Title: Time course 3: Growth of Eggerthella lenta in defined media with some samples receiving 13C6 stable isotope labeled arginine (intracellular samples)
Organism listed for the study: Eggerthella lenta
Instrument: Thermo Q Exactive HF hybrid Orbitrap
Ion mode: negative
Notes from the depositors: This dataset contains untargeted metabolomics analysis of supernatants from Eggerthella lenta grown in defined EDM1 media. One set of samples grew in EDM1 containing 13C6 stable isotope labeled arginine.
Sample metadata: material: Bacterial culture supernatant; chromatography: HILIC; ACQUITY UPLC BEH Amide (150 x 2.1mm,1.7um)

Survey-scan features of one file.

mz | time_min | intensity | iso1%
134.9231 | 7.28 | 1.8e4 | -
337.8879 | 7.28 | 1.4e4 | -
163.9133 | 7.28 | 1.0e4 | -
100.9262 | 7.29 | 6.1e4 | -
301.8047 | 7.29 | 1.2e4 | -
362.8756 | 7.29 | 9.2e3 | -
253.7942 | 7.29 | 8.0e3 | -
100.9375 | 7.30 | 8.0e4 | -
144.9303 | 7.30 | 6.4e4 | -
144.9299 | 7.30 | 5.8e4 | -
102.9379 | 7.30 | 5.7e4 | -
96.9697 | 7.30 | 5.4e4 | -
119.0350 | 7.30 | 5.1e4 | -
229.9011 | 7.30 | 5.1e4 | -
129.0194 | 7.30 | 4.9e4 | -
307.8809 | 7.30 | 2.4e4 | -
145.9307 | 7.30 | 2.3e4 | -
91.0059 | 7.30 | 2.3e4 | -
196.8947 | 7.30 | 2.3e4 | -
128.0376 | 7.30 | 1.9e4 | -
84.9387 | 7.30 | 1.9e4 | -
196.8772 | 7.30 | 1.2e4 | -
309.8567 | 7.30 | 1.2e4 | -
160.0614 | 7.30 | 1.0e4 | -
257.8467 | 7.30 | 9.6e3 | -
245.8950 | 7.32 | 1.1e4 | -
159.9193 | 7.32 | 8.1e3 | -
231.9249 | 7.33 | 1.1e4 | -
96.0091 | 7.34 | 8.2e3 | -
123.9020 | 7.35 | 1.2e4 | -
90.9997 | 7.35 | 1.2e4 | -
225.9059 | 7.35 | 1.2e4 | -
100.9160 | 7.37 | 7.9e4 | -
143.9156 | 7.37 | 6.4e4 | -
144.8933 | 7.37 | 6.3e4 | -
232.9315 | 7.37 | 5.1e4 | -
144.9164 | 7.37 | 4.7e4 | -
171.9106 | 7.37 | 4.0e4 | -
115.9128 | 7.37 | 3.5e4 | -
61.9971 | 7.37 | 1.9e4 | -
